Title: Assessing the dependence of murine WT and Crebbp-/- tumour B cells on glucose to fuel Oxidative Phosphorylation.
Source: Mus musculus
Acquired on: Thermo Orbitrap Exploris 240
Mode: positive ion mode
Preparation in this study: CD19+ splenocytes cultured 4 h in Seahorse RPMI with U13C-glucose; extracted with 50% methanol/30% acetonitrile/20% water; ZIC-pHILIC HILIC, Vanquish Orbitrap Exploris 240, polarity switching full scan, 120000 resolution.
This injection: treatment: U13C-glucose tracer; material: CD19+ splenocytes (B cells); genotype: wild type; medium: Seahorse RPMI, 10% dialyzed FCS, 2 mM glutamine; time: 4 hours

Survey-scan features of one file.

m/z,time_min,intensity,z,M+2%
110.065,1.59,7.3e5,-,-
304.212,1.59,4.2e5,-,-
385.197,1.59,3.4e5,-,-
410.185,1.59,2.8e5,-,-
720.564,1.59,2.4e5,-,-
396.169,1.59,2.3e5,-,-
210.112,1.59,2.1e5,-,-
452.285,1.59,1.9e5,-,-
200.128,1.59,1.2e5,-,-
184.091,1.59,1.2e5,-,-
216.123,1.59,1.2e5,-,-
578.274,1.61,3.8e5,1,-
198.124,1.61,2.4e5,-,-
518.275,1.61,2.1e5,-,-
326.160,1.61,2.0e5,-,-
206.139,1.61,2.0e5,-,-
187.108,1.61,1.9e5,-,-
312.144,1.61,1.8e5,-,-
615.262,1.61,1.5e5,-,-
126.091,1.61,1.2e5,-,-
281.150,1.61,1.2e5,-,-
523.232,1.61,1.2e5,-,-
439.211,1.61,1.1e5,-,-
212.087,1.62,5.7e5,-,-
186.112,1.62,5.0e5,-,-
151.097,1.62,4.5e5,-,-
212.104,1.62,3.7e5,-,-
246.170,1.62,3.4e5,-,-
280.121,1.62,3.3e5,-,-
246.134,1.62,2.3e5,-,-
154.086,1.62,1.7e5,-,-
244.118,1.62,1.4e5,-,-
532.721,1.62,1.3e5,-,-
229.061,1.62,1.3e5,-,-
659.288,1.62,1.1e5,-,-
212.081,1.62,1.1e5,-,-
158.081,1.62,9.2e4,-,-
770.684,1.62,9.1e4,-,-
207.079,1.62,8.2e4,-,-
391.190,1.62,7.0e4,-,-
353.266,1.64,4.3e5,-,-
242.100,1.64,1.7e5,-,-
168.123,1.64,1.5e5,-,-
142.086,1.64,1.5e5,-,-
421.201,1.64,1.2e5,-,-
172.110,1.64,1.1e5,-,-
711.575,1.64,1.1e5,-,-
317.171,1.64,1.1e5,-,-
291.640,1.64,1.0e5,-,-
202.107,1.64,1.0e5,-,-
222.149,1.64,8.2e4,-,-
176.092,1.64,7.3e4,-,-
213.123,1.65,2.8e5,-,-
867.341,1.65,1.7e5,1,-
212.052,1.65,1.3e5,-,-
396.207,1.65,1.2e5,-,-
184.097,1.65,1.1e5,-,-
442.156,1.65,8.7e4,-,-
739.607,1.65,7.2e4,-,-
82.956,1.65,5.5e4,-,-
196.080,1.67,1.5e5,-,-
129.066,1.67,1.1e5,-,-
440.149,1.67,8.9e4,-,-
236.128,1.67,8.7e4,-,-
237.196,1.67,7.8e4,-,-
683.544,1.67,6.9e4,-,-
169.097,1.67,6.7e4,-,-
839.635,1.67,5.5e4,-,-
213.095,1.68,7.4e5,-,-
382.201,1.68,5.2e5,1,-
381.298,1.68,3.6e5,-,-
193.095,1.68,3.3e5,-,-
276.181,1.68,2.8e5,-,-
195.088,1.68,2.4e5,-,-
160.097,1.68,2.2e5,-,-
208.133,1.68,1.4e5,-,-
223.144,1.68,1.2e5,-,-
157.097,1.68,8.7e4,-,-
447.692,1.68,8.6e4,-,-
125.107,1.68,6.1e4,-,-
173.119,1.68,5.6e4,-,-
232.154,1.70,6.3e5,1,-
299.160,1.70,1.3e5,-,-
251.054,1.70,1.2e5,-,-
386.378,1.70,6.0e4,-,-
139.018,1.71,1.7e5,-,-
235.077,1.71,9.5e4,-,-
539.227,1.71,5.5e4,-,-
222.113,1.73,3.4e5,-,-
216.066,1.73,3.3e5,-,-
120.066,1.73,1.9e5,-,-
550.709,1.73,1.9e5,2,-
144.982,1.73,1.5e5,-,-
220.133,1.73,1.3e5,-,-
216.095,1.73,7.7e4,-,-
323.175,1.73,6.8e4,-,-
766.574,1.73,6.4e4,-,-
86.060,1.74,4.7e5,-,-
231.134,1.74,2.6e5,-,-
212.084,1.74,2.2e5,-,-
152.047,1.74,1.5e5,-,-
212.108,1.74,1.2e5,-,-
128.082,1.74,1.2e5,-,-
212.079,1.74,1.2e5,-,-
143.082,1.74,8.4e4,-,-
146.980,1.74,7.4e4,-,-
275.104,1.74,6.8e4,-,-
216.159,1.74,5.2e4,-,-
212.100,1.76,7.7e5,-,-
339.621,1.76,3.5e5,-,-
461.139,1.76,2.3e5,-,-
97.991,1.76,2.2e5,-,-
212.137,1.76,1.4e5,-,-
401.195,1.76,9.9e4,-,-
461.130,1.76,9.4e4,-,-
104.069,1.76,8.7e4,-,-
136.062,1.76,6.5e4,-,-
356.007,1.76,5.8e4,-,-
547.701,1.76,5.3e4,-,-
291.069,1.78,2.0e5,-,-
102.055,1.78,1.4e5,-,-
203.085,1.78,7.0e4,-,-
148.095,1.78,5.0e4,-,-
182.081,1.78,4.0e4,-,-
213.092,1.79,2.8e5,-,-
214.102,1.79,2.0e5,-,-
156.081,1.79,1.8e5,-,-
187.126,1.79,1.2e5,-,-
427.154,1.79,1.1e5,-,-
234.085,1.79,1.0e5,-,-
252.050,1.79,9.7e4,-,-
336.613,1.79,9.6e4,-,-
212.138,1.79,8.6e4,-,-
154.044,1.79,7.6e4,-,-
214.127,1.79,6.5e4,-,-
146.081,1.79,6.3e4,-,-
290.035,1.81,1.3e5,-,-
166.975,1.81,8.2e4,-,-
405.173,1.81,7.6e4,-,-
212.054,1.81,7.3e4,-,-
97.040,1.81,5.8e4,-,-
551.709,1.81,5.8e4,-,-
126.055,1.81,5.6e4,-,-
112.076,1.81,5.1e4,-,-
592.386,1.82,1.4e5,-,-
445.666,1.82,1.3e5,-,-
212.034,1.82,1.2e5,-,-
340.123,1.82,1.1e5,-,-
564.354,1.82,1.0e5,-,-
234.071,1.82,9.5e4,-,-
239.106,1.84,4.6e5,-,-
218.139,1.84,1.9e5,-,-
173.100,1.84,1.2e5,-,-
199.169,1.84,5.8e4,-,-
156.102,1.84,4.6e4,-,-
274.274,1.84,4.5e4,-,-
236.081,1.85,1.0e5,-,-
296.052,1.85,7.2e4,-,-
110.060,1.87,1.2e5,-,-
467.147,1.87,8.2e4,-,-
472.176,1.87,6.5e4,-,-
299.258,1.87,5.4e4,-,-
371.316,1.88,2.9e5,-,-
261.088,1.88,1.2e5,-,-
241.216,1.88,8.8e4,-,-
329.280,1.88,4.7e4,-,-
288.144,1.88,4.5e4,-,-
771.610,1.88,4.1e4,-,-
837.548,1.90,6.8e4,1,-
390.322,1.90,5.6e4,-,-
497.343,1.91,7.4e5,-,-
518.322,1.91,2.3e5,-,-
510.356,1.91,1.6e5,-,-
813.659,1.91,1.1e5,-,-
227.200,1.91,7.0e4,-,-
417.218,1.91,5.7e4,-,-
344.280,1.91,5.2e4,-,-
621.311,1.91,4.6e4,-,-
104.073,1.91,4.6e4,-,-
300.202,1.91,4.4e4,-,-
442.657,1.91,4.4e4,-,-
214.180,1.91,4.3e4,-,-
302.305,1.93,6.7e4,-,-
261.121,1.93,5.9e4,-,-
181.026,1.94,3.8e5,-,-
103.087,1.94,1.9e5,-,-
256.059,1.94,1.1e5,-,-
388.342,1.94,9.3e4,-,-
645.127,1.94,4.4e4,-,-
392.288,1.94,4.4e4,-,-
813.547,1.94,4.2e4,-,-
198.052,1.96,1.5e5,-,-
271.227,1.96,5.7e4,-,-
327.382,1.97,6.6e4,-,-
450.194,1.97,5.8e4,-,-
96.045,1.99,1.7e5,-,-
252.049,1.99,4.2e4,-,-
298.097,2.00,8.1e4,-,-
134.081,2.00,5.1e4,-,-
123.055,2.02,7.3e5,1,-
326.378,2.02,2.4e5,-,-
396.216,2.02,9.4e4,-,-
186.222,2.02,5.1e4,-,-
188.092,2.04,1.2e5,-,-
627.116,2.04,4.5e4,-,-
85.076,2.08,6.6e5,-,-
98.071,2.08,5.9e5,-,-
74.060,2.08,5.1e5,-,-
103.087,2.08,4.9e5,-,-
101.071,2.08,1.9e5,-,-
206.154,2.08,4.0e4,-,-
788.544,2.10,8.5e4,-,-
416.028,2.11,4.8e4,-,-
434.039,2.14,6.9e4,-,-
74.060,2.21,6.6e5,-,-
103.087,2.21,6.0e5,-,-
212.099,2.24,3.8e5,-,-
170.081,2.24,5.0e4,-,-
175.123,2.27,7.4e5,-,-
285.185,2.28,4.1e4,-,-
406.203,2.30,5.4e4,-,-
255.232,2.33,6.5e4,-,-
124.087,2.35,5.2e5,-,-
101.071,2.35,4.4e5,-,-
122.071,2.35,1.7e5,-,-
86.084,2.35,1.3e5,-,-
115.087,2.35,1.1e5,-,-
87.055,2.35,8.6e4,-,-
76.039,2.35,6.9e4,-,-
313.237,2.35,4.0e4,-,-
330.264,2.36,6.1e4,-,-
277.199,2.36,4.7e4,-,-
297.242,2.38,9.3e4,-,-
223.169,2.38,7.3e4,-,-
251.201,2.38,5.2e4,-,-
333.189,2.38,4.0e4,-,-
419.316,2.39,8.6e4,-,-
425.362,2.39,8.2e4,-,-
213.185,2.39,5.9e4,-,-
253.180,2.39,5.5e4,-,-
265.216,2.39,4.8e4,-,-
181.122,2.41,7.1e4,-,-
239.201,2.41,6.0e4,-,-
243.159,2.41,5.7e4,-,-
295.227,2.41,5.7e4,-,-
242.158,2.41,4.2e4,-,-
104.107,2.42,1.1e5,-,-
232.112,2.42,1.0e5,-,-
258.153,2.42,7.3e4,-,-
272.222,2.42,6.8e4,-,-
316.069,2.42,6.5e4,-,-
225.185,2.42,5.9e4,-,-
267.195,2.42,5.3e4,-,-
283.263,2.42,4.9e4,-,-
229.180,2.42,4.1e4,-,-
137.107,2.44,4.7e5,1,-
151.123,2.44,1.7e5,-,-
229.199,2.44,8.5e4,-,-
269.248,2.44,8.3e4,-,-
193.159,2.44,3.9e4,-,-
282.279,2.45,6.2e4,-,-
239.164,2.45,5.6e4,-,-
183.138,2.45,4.2e4,-,-
122.071,2.47,2.4e5,-,-
300.290,2.47,2.2e5,1,-
255.196,2.47,1.3e5,-,-
269.211,2.47,1.3e5,-,-
149.060,2.47,7.0e4,-,-
687.201,2.47,4.4e4,-,-
98.071,2.49,7.3e5,-,-
103.087,2.49,6.9e5,-,-
101.071,2.49,5.3e5,-,-
124.087,2.49,4.6e5,-,-
482.405,2.49,9.8e4,-,-
198.128,2.49,7.5e4,-,-
289.139,2.49,6.9e4,-,-
383.160,2.49,4.8e4,-,-
264.159,2.49,4.5e4,-,-
354.191,2.49,4.2e4,-,-
426.241,2.49,3.9e4,-,-
685.204,2.50,1.3e5,-,-
211.169,2.50,8.2e4,-,-
161.102,2.50,6.5e4,-,-
229.143,2.50,6.5e4,-,-
420.332,2.50,6.1e4,-,-
394.046,2.50,5.5e4,-,-
339.170,2.50,5.4e4,-,-
167.093,2.50,4.6e4,-,-
178.159,2.52,4.2e5,-,-
123.100,2.52,3.6e5,-,-
151.131,2.52,1.9e5,-,-
165.102,2.52,1.7e5,-,-
288.144,2.52,1.6e5,-,-
144.982,2.52,1.1e5,-,-
366.211,2.52,8.9e4,-,-
238.092,2.52,8.0e4,-,-
468.390,2.52,7.8e4,-,-
146.980,2.52,7.1e4,-,-
344.228,2.52,6.6e4,-,-
421.233,2.52,6.0e4,-,-
311.258,2.52,5.0e4,-,-
148.088,2.52,4.8e4,-,-
399.108,2.52,4.3e4,-,-
332.186,2.53,1.8e5,-,-
151.087,2.53,1.8e5,-,-
265.118,2.53,1.2e5,-,-
612.181,2.53,1.1e5,1,-
312.326,2.53,1.0e5,-,-
686.201,2.53,9.5e4,-,-
215.128,2.53,9.0e4,-,-
208.170,2.53,7.1e4,-,-
512.416,2.53,6.1e4,-,-
230.118,2.53,5.7e4,-,-
256.175,2.53,5.0e4,-,-
335.158,2.53,4.2e4,-,-
311.295,2.53,4.1e4,-,-
193.122,2.53,4.0e4,-,-
123.092,2.55,6.7e5,-,-
249.206,2.55,5.4e5,1,-
257.150,2.55,5.1e5,-,-
394.353,2.55,1.9e5,1,-
384.221,2.55,1.8e5,-,-
239.149,2.55,1.4e5,-,-
227.164,2.55,1.4e5,-,-
130.086,2.55,1.2e5,-,-
162.105,2.55,1.2e5,-,-
161.103,2.55,1.1e5,-,-
266.233,2.55,1.0e5,-,-
283.227,2.55,1.0e5,-,-
331.202,2.55,9.8e4,-,-
315.123,2.55,8.9e4,-,-
380.337,2.55,7.9e4,-,-
147.088,2.55,7.1e4,-,-
267.175,2.55,6.2e4,-,-
243.149,2.55,6.0e4,-,-
689.560,2.55,5.9e4,-,-
540.447,2.55,5.3e4,-,-
265.107,2.55,5.3e4,-,-
267.232,2.55,5.1e4,-,-
281.211,2.55,4.3e4,-,-
536.166,2.56,7.1e5,1,25
811.669,2.56,4.7e5,1,-
684.203,2.56,2.3e5,-,-
388.197,2.56,1.9e5,-,-
297.160,2.56,1.7e5,-,-
146.084,2.56,1.6e5,-,-
332.149,2.56,1.1e5,-,-
701.560,2.56,1.0e5,-,-
300.202,2.56,8.6e4,-,-
526.432,2.56,8.2e4,-,-
258.206,2.56,7.2e4,-,-
614.484,2.56,5.7e4,-,-
78.175,2.56,5.4e4,-,-
148.112,2.56,5.2e4,-,-
136.022,2.56,4.8e4,-,-
760.221,2.56,4.8e4,-,-
255.159,2.56,4.7e4,-,-
175.118,2.56,4.1e4,-,-
193.134,2.58,3.3e5,-,-
174.128,2.58,2.2e5,1,-
241.180,2.58,1.2e5,-,-
370.186,2.58,1.2e5,-,-
424.363,2.58,1.0e5,-,-
207.149,2.58,9.5e4,-,-
360.181,2.58,8.2e4,-,-
408.368,2.58,8.2e4,-,-
570.458,2.58,6.8e4,-,-
225.148,2.58,6.4e4,-,-
556.442,2.58,5.7e4,-,-
214.180,2.58,5.6e4,-,-
313.176,2.59,7.6e5,1,-
195.123,2.59,4.2e5,-,-
100.112,2.59,2.5e5,-,-
221.170,2.59,2.0e5,-,-
170.096,2.59,1.7e5,-,-
86.097,2.59,1.7e5,-,-
343.154,2.59,1.6e5,-,-
350.327,2.59,1.6e5,-,-
251.103,2.59,1.5e5,-,-
254.150,2.59,1.3e5,-,-
212.143,2.59,1.1e5,-,-
133.079,2.59,9.3e4,-,-
189.139,2.59,9.2e4,-,-
452.395,2.59,9.0e4,-,-
364.342,2.59,8.9e4,-,-
550.387,2.59,8.9e4,-,-
335.149,2.59,7.7e4,-,-
406.222,2.59,7.4e4,-,-
80.037,2.59,6.9e4,-,-
478.171,2.59,6.4e4,-,-
336.311,2.59,6.4e4,-,-
405.223,2.59,5.6e4,-,-
707.428,2.61,7.9e5,1,-
304.312,2.61,6.9e5,-,-
735.459,2.61,6.8e5,1,-
546.354,2.61,6.6e5,1,-
168.123,2.61,5.5e5,-,-
97.076,2.61,4.3e5,-,-
74.060,2.61,4.2e5,-,-
83.060,2.61,3.8e5,-,-
